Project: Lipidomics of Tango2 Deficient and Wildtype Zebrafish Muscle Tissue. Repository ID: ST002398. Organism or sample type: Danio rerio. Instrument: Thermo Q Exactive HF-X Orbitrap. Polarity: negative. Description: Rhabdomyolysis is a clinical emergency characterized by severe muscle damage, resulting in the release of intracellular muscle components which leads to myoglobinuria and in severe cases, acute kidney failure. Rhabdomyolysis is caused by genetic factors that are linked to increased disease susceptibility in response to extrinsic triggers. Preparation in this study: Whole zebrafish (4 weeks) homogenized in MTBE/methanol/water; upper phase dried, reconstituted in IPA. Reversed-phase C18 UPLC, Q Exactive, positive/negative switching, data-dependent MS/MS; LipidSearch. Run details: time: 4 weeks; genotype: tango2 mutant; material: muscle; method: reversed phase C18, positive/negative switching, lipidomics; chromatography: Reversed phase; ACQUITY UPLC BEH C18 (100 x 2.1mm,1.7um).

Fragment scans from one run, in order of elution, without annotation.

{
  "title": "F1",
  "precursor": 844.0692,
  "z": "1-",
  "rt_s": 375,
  "data": {"60.9291": 100, "160.8422": 33, "392.3224": 32, "701.9756": 52}
}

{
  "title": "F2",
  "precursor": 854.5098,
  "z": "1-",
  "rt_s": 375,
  "data": {"64.8940": 21, "137.9366": 17, "255.2326": 100, "281.2506": 67, "769.5397": 33, "796.5508": 35}
}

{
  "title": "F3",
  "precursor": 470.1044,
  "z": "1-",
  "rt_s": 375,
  "data": {"160.8419": 4, "162.8387": 100, "218.9802": 7, "435.1338": 3, "450.0143": 2, "470.1042": 34}
}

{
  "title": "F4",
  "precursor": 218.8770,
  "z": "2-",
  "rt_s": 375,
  "data": {"50.7252": 7, "60.5784": 13, "60.8457": 7, "61.9873": 19, "63.1914": 6, "65.6420": 6, "101.7011": 6, "112.2896": 6, "129.8662": 11, "132.9901": 10, "135.0251": 6, "139.1026": 5, "142.8977": 7, "154.9912": 7, "158.8935": 9, "160.8417": 100, "161.0995": 6, "170.9868": 20, "172.8842": 9, "174.9894": 44, "175.0373": 10, "178.9933": 30, "179.0091": 11, "184.8756": 8, "190.9922": 15, "198.9816": 28, "198.9997": 34, "201.8342": 34, "201.8791": 8, "235.3108": 6, "237.8557": 7}
}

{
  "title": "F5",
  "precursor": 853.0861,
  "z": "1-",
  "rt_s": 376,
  "data": {"60.9279": 15, "184.8271": 7, "213.0144": 16, "255.2353": 8, "279.2343": 31, "281.2492": 32, "584.9700": 8, "699.4590": 8, "702.5573": 20, "795.5462": 15, "853.0861": 100}
}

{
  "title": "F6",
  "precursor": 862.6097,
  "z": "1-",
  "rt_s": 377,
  "data": {"213.0146": 100, "284.7498": 44, "337.8987": 49, "340.9218": 41}
}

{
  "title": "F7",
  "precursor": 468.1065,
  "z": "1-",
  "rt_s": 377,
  "data": {"96.9594": 3, "98.9551": 6, "160.8416": 100, "215.9175": 12, "433.1370": 3, "468.1058": 36}
}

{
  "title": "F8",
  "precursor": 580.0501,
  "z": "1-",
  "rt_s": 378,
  "data": {"367.0352": 7, "451.0262": 1, "491.0478": 2, "540.0402": 1, "559.0371": 2, "560.0430": 2, "580.0504": 100}
}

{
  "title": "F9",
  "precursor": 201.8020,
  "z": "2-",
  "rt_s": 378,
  "data": {"141.8676": 3, "159.8932": 7, "164.8357": 100, "166.8328": 31, "201.8020": 82, "219.8459": 5}
}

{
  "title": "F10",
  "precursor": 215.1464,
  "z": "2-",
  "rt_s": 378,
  "data": {"50.4757": 3, "60.7295": 6, "61.9875": 3, "65.2176": 3, "116.9951": 5, "122.8934": 5, "125.8724": 100, "126.8805": 9, "128.9953": 7, "153.1277": 5, "157.8624": 29, "159.0427": 5, "166.9925": 17, "167.0093": 3, "182.8598": 60, "186.8978": 5, "194.9878": 25, "195.0064": 6, "197.1185": 5, "205.8495": 3}
}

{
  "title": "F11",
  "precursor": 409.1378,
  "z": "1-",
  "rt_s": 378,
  "data": {"125.8725": 18, "126.8803": 53, "157.8625": 3, "219.0644": 1, "219.0903": 2, "283.2654": 2, "388.9963": 1, "409.1377": 100}
}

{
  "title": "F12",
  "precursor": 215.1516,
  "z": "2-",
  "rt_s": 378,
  "data": {"55.0686": 3, "59.0127": 3, "59.9304": 3, "60.5751": 5, "61.9872": 5, "70.3334": 3, "79.4004": 3, "88.7080": 3, "105.8909": 3, "107.4531": 3, "116.9947": 7, "122.8937": 6, "125.0937": 3, "125.8725": 100, "126.8800": 10, "128.9955": 13, "133.7137": 3, "144.9593": 3, "153.1281": 6, "157.8626": 36, "164.9952": 3, "166.9920": 19, "167.0090": 3, "171.1021": 4, "182.8592": 66, "186.8976": 3, "194.9873": 33, "195.0066": 7, "197.1181": 5, "203.2415": 3, "219.0754": 12}
}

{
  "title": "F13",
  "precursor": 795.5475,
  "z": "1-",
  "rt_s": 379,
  "data": {"60.9361": 5, "72.9640": 3, "239.7300": 3, "281.2491": 100, "513.2889": 9, "710.5712": 5, "795.5480": 35}
}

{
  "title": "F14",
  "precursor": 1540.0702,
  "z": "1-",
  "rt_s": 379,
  "data": {"106.8480": 5, "109.9699": 5, "113.0969": 5, "119.4177": 5, "158.3465": 5, "255.2056": 7, "255.2333": 100, "277.8561": 6, "301.6544": 21, "392.8227": 5, "405.8417": 6, "513.2910": 9, "710.6318": 8, "732.2673": 6, "769.5319": 96, "1011.3102": 6, "1152.7886": 6}
}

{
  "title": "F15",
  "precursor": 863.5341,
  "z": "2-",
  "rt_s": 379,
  "data": {"149.0563": 7, "156.0574": 9, "213.9040": 8, "215.3953": 100, "215.4209": 20, "301.7092": 18, "367.0153": 9, "435.0219": 15, "475.0315": 9}
}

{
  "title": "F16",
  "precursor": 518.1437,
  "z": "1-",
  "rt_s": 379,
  "data": {"62.9632": 4, "73.9332": 3, "98.8595": 3, "125.8724": 40, "126.8806": 13, "132.8589": 3, "155.8837": 9, "157.8628": 11, "160.8421": 13, "161.8602": 4, "162.8392": 9, "168.8919": 5, "218.9079": 17, "409.1376": 100, "480.5450": 4, "482.1679": 11, "492.1447": 3}
}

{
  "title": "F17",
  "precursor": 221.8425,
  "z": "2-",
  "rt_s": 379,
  "data": {"60.5817": 1, "154.9918": 1, "161.8936": 1, "162.8386": 16, "176.8368": 6, "184.8762": 1, "186.8729": 1, "202.8874": 1, "203.8320": 3, "203.8756": 1, "204.8837": 1, "218.8850": 1, "221.8425": 100}
}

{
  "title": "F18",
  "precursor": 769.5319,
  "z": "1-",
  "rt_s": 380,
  "data": {"60.9290": 5, "96.9593": 5, "223.1332": 3, "223.1920": 3, "233.7535": 3, "255.2332": 100, "270.2631": 3, "513.2888": 8, "702.0236": 5, "769.5303": 53}
}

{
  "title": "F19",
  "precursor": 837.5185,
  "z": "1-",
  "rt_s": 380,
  "data": {"60.9338": 17, "96.9596": 6, "135.0217": 6, "156.9905": 6, "215.0166": 100, "222.8995": 5, "255.2335": 78, "281.2494": 9, "513.2878": 8, "769.5334": 50}
}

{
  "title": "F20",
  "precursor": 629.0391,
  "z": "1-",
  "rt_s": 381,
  "data": {"79.0844": 1, "92.0520": 1, "218.0970": 7, "341.0545": 1, "481.0089": 2, "521.0238": 2, "617.2889": 1, "629.0396": 100}
}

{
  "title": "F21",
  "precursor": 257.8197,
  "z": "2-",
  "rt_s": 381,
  "data": {"203.8316": 2, "219.8456": 48, "221.8425": 100, "257.8196": 3}
}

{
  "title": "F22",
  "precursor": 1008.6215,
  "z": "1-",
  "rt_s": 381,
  "data": {"327.2332": 100, "334.8409": 44, "605.7919": 43, "703.4062": 95, "765.6922": 47}
}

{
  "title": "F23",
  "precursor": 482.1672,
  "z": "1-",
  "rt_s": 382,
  "data": {"60.9301": 3, "125.8725": 47, "126.8804": 20, "141.8678": 2, "152.9952": 2, "155.8834": 5, "157.8627": 9, "168.8917": 6, "409.1378": 100, "482.1657": 3}
}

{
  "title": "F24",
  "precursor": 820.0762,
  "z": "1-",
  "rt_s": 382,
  "data": {"60.9345": 21, "60.9375": 15, "137.9855": 11, "711.1187": 42, "711.2540": 26, "817.0640": 13, "820.0700": 100}
}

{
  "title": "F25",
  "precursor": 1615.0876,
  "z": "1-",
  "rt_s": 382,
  "data": {"177.1454": 3, "248.1897": 3, "255.2295": 3, "281.2168": 6, "281.2491": 100, "282.2520": 23, "513.2891": 14, "538.4573": 4, "710.9439": 9, "782.8898": 4, "795.5478": 60, "796.5487": 53, "1182.1224": 4, "1488.6050": 3, "1615.0931": 6}
}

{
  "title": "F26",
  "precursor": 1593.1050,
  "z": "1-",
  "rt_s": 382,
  "data": {"113.3445": 5, "113.7286": 5, "152.3904": 5, "218.1203": 11, "218.1450": 19, "281.2169": 7, "281.2491": 100, "282.2532": 27, "305.4234": 5, "513.2931": 16, "795.5435": 46, "796.5525": 53}
}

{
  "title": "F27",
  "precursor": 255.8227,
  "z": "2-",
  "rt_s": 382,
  "data": {"201.8348": 2, "217.8506": 2, "219.8456": 100}
}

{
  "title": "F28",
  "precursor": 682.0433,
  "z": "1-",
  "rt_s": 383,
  "data": {"55.0465": 3, "143.0106": 17, "160.8418": 5, "197.2154": 3, "213.0145": 38, "215.9181": 16, "215.9451": 16, "229.0098": 5, "239.0118": 6, "295.3632": 4, "309.3645": 3, "453.0338": 100, "650.0538": 8, "682.0441": 45}
}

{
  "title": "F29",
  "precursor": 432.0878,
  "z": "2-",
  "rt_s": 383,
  "data": {"60.7461": 2, "160.8418": 4, "162.8387": 100, "215.9342": 2, "215.9593": 11, "397.1226": 2, "412.0140": 4, "432.0889": 38, "436.0157": 2}
}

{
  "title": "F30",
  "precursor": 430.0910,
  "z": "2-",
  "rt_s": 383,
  "data": {"60.9292": 3, "148.9091": 2, "160.8416": 100, "301.6557": 2, "395.1222": 4, "430.0908": 39}
}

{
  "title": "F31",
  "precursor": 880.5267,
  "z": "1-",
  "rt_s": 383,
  "data": {"281.2501": 100, "301.7057": 21, "569.2404": 13, "702.6161": 20, "795.5482": 39, "799.2150": 16}
}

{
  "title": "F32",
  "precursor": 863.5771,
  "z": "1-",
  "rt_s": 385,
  "data": {"213.0142": 31, "218.9461": 100, "218.9717": 43, "224.2479": 22, "243.7220": 26, "278.2455": 23, "442.2179": 26, "456.8376": 27}
}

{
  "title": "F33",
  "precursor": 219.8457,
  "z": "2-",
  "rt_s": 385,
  "data": {"125.8721": 1, "129.8665": 1, "160.8416": 13, "166.8659": 1, "184.8762": 1, "201.8350": 3, "201.8797": 1, "202.8871": 1, "219.8455": 100}
}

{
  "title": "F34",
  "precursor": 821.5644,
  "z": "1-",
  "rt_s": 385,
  "data": {"60.9302": 14, "159.1990": 6, "222.0039": 7, "275.8782": 6, "294.1629": 6, "301.7058": 10, "307.2645": 100, "724.7986": 6, "821.5599": 44}
}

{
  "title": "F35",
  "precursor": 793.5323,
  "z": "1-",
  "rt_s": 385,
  "data": {"60.9288": 20, "65.9701": 7, "279.2338": 10, "281.2488": 100, "283.0008": 10, "285.0000": 10, "702.0934": 15, "793.5317": 46}
}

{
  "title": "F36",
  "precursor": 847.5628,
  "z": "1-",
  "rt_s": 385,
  "data": {"60.9235": 20, "60.9266": 43, "105.0492": 15, "131.9958": 18, "281.2512": 100, "537.3137": 94, "702.1376": 31, "723.9143": 19, "795.5447": 37}
}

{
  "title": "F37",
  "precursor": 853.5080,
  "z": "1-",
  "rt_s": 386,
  "data": {"72.0990": 12, "191.8445": 10, "213.0150": 28, "218.9671": 41, "279.2350": 19, "281.2497": 100, "463.0794": 11, "729.2637": 11, "795.5427": 46}
}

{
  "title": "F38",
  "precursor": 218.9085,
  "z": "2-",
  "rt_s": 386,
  "data": {"60.6363": 10, "61.9873": 12, "64.3837": 5, "104.5812": 5, "109.9420": 5, "115.9685": 5, "128.8696": 5, "129.8671": 7, "132.9898": 8, "143.8983": 4, "158.8923": 9, "159.8934": 4, "160.8418": 100, "161.8554": 6, "170.9870": 14, "172.8836": 8, "174.9896": 37, "175.0368": 12, "178.9927": 21, "184.8769": 5, "190.9917": 15, "198.9812": 23, "198.9995": 26, "199.0175": 5, "201.8350": 23, "201.8792": 7, "202.8861": 10}
}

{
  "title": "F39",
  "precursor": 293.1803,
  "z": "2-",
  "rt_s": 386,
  "data": {"60.9293": 3, "71.2575": 1, "96.9592": 49, "233.0031": 1, "252.9887": 5, "272.9977": 5, "293.1797": 100}
}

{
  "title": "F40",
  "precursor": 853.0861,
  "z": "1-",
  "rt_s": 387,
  "data": {"60.9255": 11, "60.9293": 9, "127.1567": 7, "154.1533": 7, "155.0322": 6, "200.1287": 8, "213.0154": 10, "279.2340": 15, "281.2500": 36, "283.2620": 7, "292.9587": 6, "301.7102": 13, "353.6594": 6, "702.1457": 8, "795.5517": 20, "853.0877": 100}
}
